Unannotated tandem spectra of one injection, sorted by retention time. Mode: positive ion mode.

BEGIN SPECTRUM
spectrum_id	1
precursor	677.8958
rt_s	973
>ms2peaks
[659.3674, 3%];
[657.6115, 3%];
[631.1776, 3%];
[626.8962, 3%];
[621.3033, 2%];
[616.4594, 5%];
[608.0217, 2%];
[596.2788, 2%];
[594.2024, 6%];
[588.4624, 8%];
[565.4197, 6%];
[565.1597, 2%];
[564.2100, 3%];
[563.1613, 13%];
[556.2740, 4%];
[549.2721, 6%];
[547.2948, 3%];
[535.1783, 2%];
[508.1466, 2%];
[497.2975, 14%];
[479.1351, 2%];
[451.2406, 3%];
[439.1781, 7%];
[394.0671, 14%];
[393.0506, 67%];
[391.1582, 4%];
[351.0527, 2%];
[341.2126, 7%];
[339.0504, 4%];
[338.0732, 12%];
[337.0664, 100%];
[335.9453, 3%];
[326.0217, 4%];
[325.0634, 11%];
[280.9613, 2%]
END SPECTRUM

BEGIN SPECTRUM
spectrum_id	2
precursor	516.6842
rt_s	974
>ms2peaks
[514.6775, 32%];
[514.4062, 47%];
[500.3345, 54%];
[498.4303, 21%];
[498.2475, 43%];
[497.3343, 21%];
[488.3041, 14%];
[484.3036, 13%];
[471.0105, 87%];
[470.2099, 10%];
[454.3338, 13%];
[453.1783, 38%];
[446.5067, 20%];
[443.0523, 9%];
[432.9281, 24%];
[388.4280, 13%];
[376.8344, 19%];
[358.9915, 9%];
[347.9738, 23%];
[338.2754, 12%];
[338.0298, 11%];
[327.0217, 15%];
[311.1209, 26%];
[310.1145, 57%];
[293.0164, 20%];
[292.1196, 78%];
[278.3436, 14%];
[275.3341, 13%];
[271.9901, 14%];
[266.1810, 17%];
[265.9285, 9%];
[265.0272, 100%];
[263.0217, 27%];
[246.9283, 22%];
[234.2077, 9%];
[234.0598, 16%]
END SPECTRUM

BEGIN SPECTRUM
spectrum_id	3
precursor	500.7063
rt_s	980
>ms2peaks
[484.9897, 6%];
[481.1556, 9%];
[469.2678, 2%];
[456.3623, 2%];
[455.8338, 9%];
[427.0548, 9%];
[418.9442, 21%];
[416.9348, 20%];
[416.3963, 6%];
[402.0536, 8%];
[396.1465, 13%];
[371.1140, 4%];
[364.1774, 12%];
[338.0790, 3%];
[312.0516, 3%];
[311.1466, 7%];
[304.9594, 16%];
[294.1580, 100%];
[284.0209, 5%];
[283.0853, 18%];
[282.7076, 4%];
[276.3333, 4%];
[244.0516, 4%];
[239.9891, 5%];
[233.9901, 11%];
[189.1707, 9%];
[185.9232, 2%];
[175.1158, 12%];
[147.1456, 6%];
[146.9967, 11%]
END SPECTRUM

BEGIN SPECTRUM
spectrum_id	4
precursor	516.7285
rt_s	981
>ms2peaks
[514.7026, 48%];
[514.4536, 65%];
[499.0963, 21%];
[497.0846, 17%];
[488.3491, 14%];
[488.0845, 42%];
[473.3794, 70%];
[471.2458, 21%];
[470.9900, 19%];
[436.0550, 26%];
[432.0046, 31%];
[427.0533, 17%];
[419.1151, 17%];
[416.8882, 26%];
[399.1162, 48%];
[375.9592, 32%];
[359.9595, 14%];
[358.9935, 62%];
[348.9976, 21%];
[347.9356, 46%];
[338.1474, 53%];
[337.9900, 40%];
[320.9619, 25%];
[310.1111, 54%];
[302.9686, 71%];
[293.1290, 24%];
[292.0715, 43%];
[290.1781, 34%];
[289.0839, 18%];
[277.9666, 53%];
[275.0219, 37%];
[265.2277, 100%];
[243.0531, 38%];
[227.8343, 15%];
[206.0842, 26%];
[189.0842, 52%]
END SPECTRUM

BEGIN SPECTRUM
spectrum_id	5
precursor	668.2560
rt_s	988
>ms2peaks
[665.5298, 3%];
[588.3506, 12%];
[587.3663, 50%];
[586.8810, 3%];
[586.3315, 100%];
[530.2942, 2%]
END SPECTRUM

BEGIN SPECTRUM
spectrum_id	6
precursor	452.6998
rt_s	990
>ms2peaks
[422.3033, 3%];
[408.1157, 2%];
[314.0602, 4%];
[313.2245, 15%];
[312.2478, 100%];
[310.2414, 14%];
[268.0216, 2%];
[219.0530, 4%];
[171.9870, 4%]
END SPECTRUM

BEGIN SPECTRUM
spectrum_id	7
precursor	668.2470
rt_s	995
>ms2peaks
[651.3351, 10%];
[649.4214, 20%];
[631.2731, 11%];
[625.5848, 14%];
[621.1163, 19%];
[601.4279, 19%];
[599.4122, 24%];
[597.2722, 7%];
[591.0525, 8%];
[589.4901, 9%];
[588.3231, 18%];
[588.0549, 7%];
[587.4695, 31%];
[587.2920, 94%];
[586.2864, 100%];
[581.3547, 10%];
[571.4911, 5%];
[557.4592, 13%];
[538.1472, 13%];
[533.1155, 12%];
[530.2410, 8%];
[529.2408, 10%];
[510.3343, 24%];
[498.0840, 9%];
[465.3968, 15%];
[449.0195, 29%];
[434.9986, 9%];
[421.0219, 9%];
[419.1464, 8%];
[415.1275, 24%];
[385.0549, 10%];
[368.9613, 11%];
[344.9280, 11%];
[331.1479, 11%];
[319.9284, 9%];
[273.9903, 8%]
END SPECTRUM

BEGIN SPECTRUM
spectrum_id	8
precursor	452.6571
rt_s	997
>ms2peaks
[436.4555, 7%];
[435.8056, 2%];
[435.2759, 4%];
[426.1464, 2%];
[423.1469, 2%];
[407.0508, 2%];
[350.1796, 6%];
[314.2950, 9%];
[313.3580, 14%];
[313.0782, 18%];
[312.2344, 100%];
[310.1344, 16%];
[298.1152, 2%];
[240.0531, 5%];
[239.0642, 5%];
[184.1366, 3%]
END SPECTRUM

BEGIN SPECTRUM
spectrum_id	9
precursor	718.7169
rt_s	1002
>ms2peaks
[701.4003, 53%];
[700.4412, 100%];
[685.5851, 4%];
[683.4147, 6%];
[682.4460, 6%];
[672.3438, 2%];
[671.4787, 2%];
[639.4359, 3%];
[638.3369, 4%];
[637.3628, 3%];
[619.4344, 3%];
[545.1785, 3%];
[518.2094, 2%];
[485.2044, 2%];
[484.1584, 3%];
[467.2172, 10%];
[466.1544, 50%];
[463.2463, 3%];
[450.0852, 3%];
[436.2730, 3%];
[432.2221, 2%]
END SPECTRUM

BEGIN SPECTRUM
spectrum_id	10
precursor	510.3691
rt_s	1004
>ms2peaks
[493.4278, 9%];
[492.2408, 10%];
[481.4190, 14%];
[481.1978, 27%];
[480.3626, 100%];
[465.1555, 8%];
[452.9275, 7%];
[398.0840, 6%];
[383.9907, 15%];
[383.0528, 7%];
[346.9600, 12%];
[344.0574, 17%];
[304.1392, 33%];
[283.0934, 33%];
[276.0232, 8%];
[273.9921, 16%];
[270.1638, 20%];
[269.2535, 10%];
[269.0966, 12%];
[256.9905, 17%];
[256.2715, 6%];
[253.0580, 35%];
[252.8659, 11%];
[250.0530, 8%];
[246.0673, 7%];
[229.8967, 22%];
[228.8028, 7%];
[227.0536, 12%];
[226.7755, 6%];
[219.9592, 6%];
[212.9913, 15%];
[209.1156, 26%];
[206.0214, 9%];
[194.9280, 10%];
[164.9904, 10%];
[156.9903, 6%]
END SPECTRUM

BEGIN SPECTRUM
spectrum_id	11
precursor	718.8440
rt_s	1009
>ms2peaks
[701.4400, 47%];
[700.4186, 100%];
[699.3344, 2%];
[683.4761, 6%];
[682.4739, 5%];
[672.4294, 3%];
[639.4070, 2%];
[638.3494, 4%];
[636.8038, 2%];
[633.4290, 3%];
[517.3390, 2%];
[496.0843, 2%];
[467.1490, 10%];
[466.1154, 37%];
[433.2690, 4%];
[368.1175, 3%];
[233.9903, 2%]
END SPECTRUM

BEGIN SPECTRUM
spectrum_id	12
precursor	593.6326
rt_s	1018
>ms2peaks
[582.6765, 59%];
[575.1514, 26%];
[574.4234, 75%];
[574.2433, 25%];
[570.0219, 9%];
[565.1789, 48%];
[548.3291, 9%];
[547.7820, 16%];
[525.3666, 30%];
[518.3982, 27%];
[510.0517, 18%];
[509.2550, 49%];
[507.8038, 25%];
[472.8326, 16%];
[469.1846, 30%];
[461.1156, 29%];
[454.0834, 20%];
[449.1473, 51%];
[448.0084, 100%];
[436.9891, 11%];
[434.0843, 34%];
[427.0842, 83%];
[413.0846, 36%];
[409.1466, 32%];
[408.0836, 13%];
[382.9280, 17%];
[362.9277, 47%];
[337.0835, 10%];
[323.8971, 47%];
[323.1154, 56%];
[313.2402, 26%];
[307.9890, 11%];
[241.1158, 22%];
[235.0213, 16%];
[185.8655, 29%];
[181.9579, 12%]
END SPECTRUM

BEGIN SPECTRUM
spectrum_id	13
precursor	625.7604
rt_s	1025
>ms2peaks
[623.3337, 17%];
[606.5975, 18%];
[599.4592, 39%];
[593.2713, 21%];
[563.8047, 16%];
[555.1153, 21%];
[553.2095, 14%];
[545.1780, 31%];
[543.0195, 42%];
[542.5038, 15%];
[541.9270, 20%];
[534.4595, 32%];
[521.1782, 53%];
[505.7716, 21%];
[500.2409, 14%];
[493.5531, 34%];
[492.1803, 55%];
[479.0760, 85%];
[477.1386, 100%];
[476.7746, 42%];
[394.9596, 31%];
[391.0846, 18%];
[374.9811, 30%];
[368.1315, 20%];
[359.0848, 21%];
[341.0531, 15%];
[340.0880, 15%];
[339.1169, 67%];
[327.0532, 23%];
[315.3031, 22%];
[304.0215, 18%];
[271.8969, 43%];
[268.8111, 20%];
[266.9238, 25%];
[258.0219, 14%];
[223.8342, 23%]
END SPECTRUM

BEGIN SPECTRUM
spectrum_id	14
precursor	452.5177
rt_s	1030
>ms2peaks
[450.0836, 5%];
[432.1151, 3%];
[421.1477, 8%];
[404.8965, 4%];
[371.8653, 8%];
[369.8976, 2%];
[368.7215, 9%];
[337.0841, 10%];
[313.1428, 9%];
[312.1793, 100%];
[310.2740, 5%];
[310.0883, 12%];
[270.9276, 3%];
[270.1467, 6%];
[232.1468, 14%];
[216.7719, 6%];
[184.0845, 4%];
[173.0529, 2%];
[172.1469, 7%];
[169.1906, 5%]
END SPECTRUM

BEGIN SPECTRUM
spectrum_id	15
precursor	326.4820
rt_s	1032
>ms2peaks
[186.0927, 100%]
END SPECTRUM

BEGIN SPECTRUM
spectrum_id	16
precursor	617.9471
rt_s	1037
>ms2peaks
[609.1476, 18%];
[606.8967, 29%];
[601.3680, 50%];
[601.0841, 21%];
[600.4442, 18%];
[600.0151, 66%];
[580.3034, 37%];
[576.2090, 19%];
[575.3973, 30%];
[572.0532, 22%];
[560.3031, 15%];
[559.3039, 24%];
[555.0837, 15%];
[536.9760, 89%];
[535.1451, 100%];
[534.0089, 62%];
[533.7054, 31%];
[531.0841, 13%];
[519.1871, 19%];
[499.9904, 44%];
[499.1779, 23%];
[475.7095, 30%];
[468.9588, 21%];
[465.9287, 27%];
[458.7569, 25%];
[448.0222, 24%];
[412.7728, 26%];
[405.0575, 26%];
[404.7400, 23%];
[400.4366, 39%];
[375.1207, 51%];
[361.0517, 14%];
[339.0217, 22%];
[336.0215, 24%];
[308.8969, 14%];
[304.9915, 21%]
END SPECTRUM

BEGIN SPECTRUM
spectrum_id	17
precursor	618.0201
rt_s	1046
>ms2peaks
[616.2989, 8%];
[600.5169, 13%];
[599.7638, 92%];
[599.3287, 40%];
[598.6151, 42%];
[598.0543, 16%];
[594.0178, 28%];
[576.9177, 4%];
[571.5840, 26%];
[558.3638, 18%];
[551.6171, 32%];
[538.7094, 23%];
[536.6569, 30%];
[536.2819, 34%];
[535.0557, 69%];
[527.2427, 53%];
[493.1454, 19%];
[460.3023, 25%];
[457.1151, 45%];
[437.1156, 88%];
[361.0819, 22%];
[339.1317, 31%];
[314.0541, 37%];
[313.0836, 27%];
[303.2093, 100%];
[279.0217, 30%]
END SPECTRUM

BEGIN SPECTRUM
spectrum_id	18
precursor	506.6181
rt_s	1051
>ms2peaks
[490.4691, 4%];
[451.3342, 2%];
[422.9908, 12%];
[422.2302, 3%];
[421.3345, 3%];
[380.1816, 4%];
[352.0230, 4%];
[341.8678, 3%];
[340.9267, 11%];
[339.9703, 3%];
[297.2412, 2%];
[269.1880, 12%];
[268.1519, 100%];
[266.1397, 9%];
[156.0217, 3%];
[139.8344, 2%]
END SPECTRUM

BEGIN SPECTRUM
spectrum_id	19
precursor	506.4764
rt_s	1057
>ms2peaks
[487.1552, 8%];
[453.6791, 5%];
[425.1851, 6%];
[424.9665, 9%];
[424.0320, 6%];
[423.0190, 6%];
[422.7863, 5%];
[421.9311, 13%];
[421.2777, 17%];
[420.9923, 11%];
[394.3033, 6%];
[379.9675, 3%];
[352.1783, 2%];
[342.0207, 7%];
[340.8036, 9%];
[340.1157, 7%];
[337.9608, 6%];
[269.2312, 33%];
[268.1506, 100%];
[266.0563, 7%];
[264.3032, 4%];
[257.2408, 2%];
[256.0841, 2%];
[228.8657, 5%];
[212.9290, 3%]
END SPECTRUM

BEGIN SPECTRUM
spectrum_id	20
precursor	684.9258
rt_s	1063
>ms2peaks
[668.5547, 4%];
[667.6016, 91%];
[667.0007, 6%];
[666.5850, 100%];
[664.6587, 12%];
[664.3668, 2%];
[662.2943, 7%];
[658.3342, 6%];
[654.1299, 3%];
[649.5860, 3%];
[648.5391, 16%];
[638.8339, 4%];
[631.7740, 8%];
[631.4308, 4%];
[630.6191, 4%];
[630.4286, 3%];
[629.6107, 5%];
[626.0222, 4%];
[622.1472, 5%];
[619.4592, 3%];
[601.9283, 2%];
[601.4760, 3%];
[583.3345, 6%];
[577.0534, 4%];
[570.9897, 2%];
[555.7081, 3%];
[512.9590, 6%];
[433.9908, 3%];
[384.9590, 5%];
[384.2144, 4%];
[347.0840, 4%];
[195.9906, 2%]
END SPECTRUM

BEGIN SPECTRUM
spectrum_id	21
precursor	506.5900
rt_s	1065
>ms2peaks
[501.4700, 11%];
[488.2098, 13%];
[463.9268, 2%];
[445.8340, 3%];
[430.0838, 4%];
[427.6784, 5%];
[423.9957, 16%];
[423.2260, 11%];
[422.9699, 12%];
[419.3340, 8%];
[368.1455, 3%];
[343.7712, 3%];
[342.0824, 13%];
[341.9001, 25%];
[340.8335, 5%];
[340.0222, 9%];
[269.1594, 20%];
[268.2061, 100%];
[266.2643, 9%];
[239.2093, 10%];
[236.9904, 5%];
[230.8968, 12%];
[226.9947, 6%];
[212.8357, 5%];
[212.0219, 9%];
[158.1152, 6%]
END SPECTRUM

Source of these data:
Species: Fungi
Mass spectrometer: amaZon X
Study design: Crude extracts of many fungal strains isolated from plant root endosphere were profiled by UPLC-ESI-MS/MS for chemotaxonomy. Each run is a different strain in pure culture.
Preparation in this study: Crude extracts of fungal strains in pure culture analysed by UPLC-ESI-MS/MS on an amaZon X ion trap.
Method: UPLC-ESI-MS/MS, amaZon X
Material: crude extract of pure fungal culture
Setting: root endosphere isolate
Dataset: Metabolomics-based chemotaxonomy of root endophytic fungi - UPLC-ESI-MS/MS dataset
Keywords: Endophytes, Fungi
MassIVE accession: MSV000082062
